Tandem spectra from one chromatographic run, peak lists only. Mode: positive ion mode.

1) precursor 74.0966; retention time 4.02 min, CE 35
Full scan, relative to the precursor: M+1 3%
w 0-4%: [67.787]
vs 50-100%: [74.097]

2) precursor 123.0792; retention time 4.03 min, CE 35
s 15-50%: [51.047,96.045]
vs 50-100%: [80.050,82.053]

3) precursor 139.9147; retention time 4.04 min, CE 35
s 15-50%: [95.061]
vs 50-100%: [69.034,93.045,121.040]

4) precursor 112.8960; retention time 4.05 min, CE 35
m 4-15%: [59.930,61.085,64.897]
vs 50-100%: [112.896]

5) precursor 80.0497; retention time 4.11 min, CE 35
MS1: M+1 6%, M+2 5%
w 0-4%: [53.039]
vs 50-100%: [80.050]

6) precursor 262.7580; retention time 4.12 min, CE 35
w 0-4%: [58.031,119.006]
m 4-15%: [59.049,60.053,137.007,160.968,166.939,169.905,169.959,177.962]
vs 50-100%: [112.896,114.893]

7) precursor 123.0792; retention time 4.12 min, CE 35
s 15-50%: [96.045]
vs 50-100%: [80.050,82.053]

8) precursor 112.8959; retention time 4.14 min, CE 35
m 4-15%: [56.031,101.989]
vs 50-100%: [112.896]

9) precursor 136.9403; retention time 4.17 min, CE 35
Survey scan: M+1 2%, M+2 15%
s 15-50%: [65.055,67.055,68.951,95.086,101.011,110.035]
vs 50-100%: [81.070,119.036]

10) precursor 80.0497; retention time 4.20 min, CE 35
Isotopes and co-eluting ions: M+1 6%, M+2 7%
w 0-4%: [53.039]
vs 50-100%: [80.050]

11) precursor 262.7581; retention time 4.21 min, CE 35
w 0-4%: [51.030,54.996,112.151,136.843,147.178]
m 4-15%: [57.070,59.049,60.053,127.168]
s 15-50%: [114.893]
vs 50-100%: [112.896]

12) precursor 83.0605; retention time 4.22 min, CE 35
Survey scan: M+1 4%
s 15-50%: [67.870]
vs 50-100%: [83.061]

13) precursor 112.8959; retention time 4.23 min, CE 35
m 4-15%: [53.068,56.050,79.959]
s 15-50%: [95.024]
vs 50-100%: [112.896]

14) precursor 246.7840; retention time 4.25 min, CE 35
m 4-15%: [92.943,92.987,103.890,149.147]
s 15-50%: [114.894]
vs 50-100%: [112.896,136.062]

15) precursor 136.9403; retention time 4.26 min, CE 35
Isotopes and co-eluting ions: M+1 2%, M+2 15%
s 15-50%: [91.054]
vs 50-100%: [81.070,119.036]

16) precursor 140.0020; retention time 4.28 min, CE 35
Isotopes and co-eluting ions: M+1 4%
s 15-50%: [54.542,65.818,69.468,97.599,101.953,121.729,122.481]
vs 50-100%: [69.034]

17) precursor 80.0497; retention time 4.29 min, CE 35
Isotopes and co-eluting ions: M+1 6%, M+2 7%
m 4-15%: [53.039]
vs 50-100%: [80.050]

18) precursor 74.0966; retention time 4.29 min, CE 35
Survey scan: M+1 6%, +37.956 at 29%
w 0-4%: [54.331,55.951,65.255]
vs 50-100%: [74.097]

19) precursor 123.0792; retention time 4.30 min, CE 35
m 4-15%: [50.944]
s 15-50%: [108.082]
vs 50-100%: [80.050,82.053]

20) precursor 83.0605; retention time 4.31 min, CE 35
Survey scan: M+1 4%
s 15-50%: [50.844,53.838,56.197,63.312,65.298,75.762]
vs 50-100%: [83.061]

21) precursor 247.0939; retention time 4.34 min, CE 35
m 4-15%: [54.009,61.937,86.009,241.751]
s 15-50%: [114.893,247.095]
vs 50-100%: [112.896,136.062]

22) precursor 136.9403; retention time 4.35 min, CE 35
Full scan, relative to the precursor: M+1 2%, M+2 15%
s 15-50%: [57.022,57.023,99.870]
vs 50-100%: [81.070,119.036]

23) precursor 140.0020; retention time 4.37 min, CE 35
s 15-50%: [63.922,119.120]
vs 50-100%: [69.034]

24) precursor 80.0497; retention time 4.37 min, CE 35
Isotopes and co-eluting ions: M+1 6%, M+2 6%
w 0-4%: [53.039]
vs 50-100%: [80.050]

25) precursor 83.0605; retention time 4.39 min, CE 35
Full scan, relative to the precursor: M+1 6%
s 15-50%: [65.322,78.381]
vs 50-100%: [83.061]

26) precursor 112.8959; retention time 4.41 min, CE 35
m 4-15%: [51.975]
vs 50-100%: [112.896]

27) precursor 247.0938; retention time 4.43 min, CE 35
m 4-15%: [51.063,58.969,119.044,149.967,149.975,149.993,247.095]
s 15-50%: [114.893]
vs 50-100%: [112.896,136.062]

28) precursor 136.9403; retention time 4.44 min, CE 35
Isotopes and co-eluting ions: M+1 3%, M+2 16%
s 15-50%: [62.087,74.002,95.086,103.882,116.995]
vs 50-100%: [81.070,119.036]

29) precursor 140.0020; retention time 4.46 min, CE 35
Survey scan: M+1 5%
s 15-50%: [91.120,125.892]
vs 50-100%: [69.034,91.911]

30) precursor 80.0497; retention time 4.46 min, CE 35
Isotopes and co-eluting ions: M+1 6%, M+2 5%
w 0-4%: [53.039]
vs 50-100%: [80.050]

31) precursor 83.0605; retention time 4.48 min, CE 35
s 15-50%: [50.217,50.442,52.779,56.431,59.824]
vs 50-100%: [83.061]

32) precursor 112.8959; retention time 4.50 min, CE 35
m 4-15%: [70.066]
vs 50-100%: [112.896]

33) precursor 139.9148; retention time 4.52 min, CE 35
s 15-50%: [61.919]
vs 50-100%: [69.034,83.102,120.852,122.071]

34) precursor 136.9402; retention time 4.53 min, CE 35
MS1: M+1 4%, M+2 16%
s 15-50%: [94.040,130.140]
vs 50-100%: [81.070,119.036]

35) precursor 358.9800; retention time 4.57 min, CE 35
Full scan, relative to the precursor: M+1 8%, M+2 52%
m 4-15%: [59.990,71.074,98.947,112.896,143.843,171.201,174.225,181.209,186.848,204.219,215.262,296.734,314.953]
s 15-50%: [229.974,358.981]
vs 50-100%: [88.022,116.053]

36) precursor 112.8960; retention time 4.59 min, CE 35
m 4-15%: [74.010]
vs 50-100%: [112.896]

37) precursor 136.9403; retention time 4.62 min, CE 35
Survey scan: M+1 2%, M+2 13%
s 15-50%: [81.070,95.086,99.916]
vs 50-100%: [119.035]

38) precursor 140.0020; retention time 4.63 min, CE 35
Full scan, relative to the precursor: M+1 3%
s 15-50%: [59.891,109.923]
vs 50-100%: [69.034]

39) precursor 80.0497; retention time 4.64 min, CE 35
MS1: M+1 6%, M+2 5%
w 0-4%: [53.039]
vs 50-100%: [80.050]

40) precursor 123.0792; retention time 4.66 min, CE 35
m 4-15%: [119.048]
s 15-50%: [68.934,75.063,87.095,93.121]
vs 50-100%: [80.050,82.053]

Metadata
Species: Vibrio cholerae
Mass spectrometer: Thermo Fusion Orbitrap
Study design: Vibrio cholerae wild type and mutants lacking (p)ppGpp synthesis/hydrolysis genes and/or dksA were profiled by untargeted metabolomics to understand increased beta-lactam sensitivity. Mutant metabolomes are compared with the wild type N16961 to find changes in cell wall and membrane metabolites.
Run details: genotype: wild type; material: bacterial cells; strain: N16961 background; method: hilic pos; sample source: Bacterial origin
Study: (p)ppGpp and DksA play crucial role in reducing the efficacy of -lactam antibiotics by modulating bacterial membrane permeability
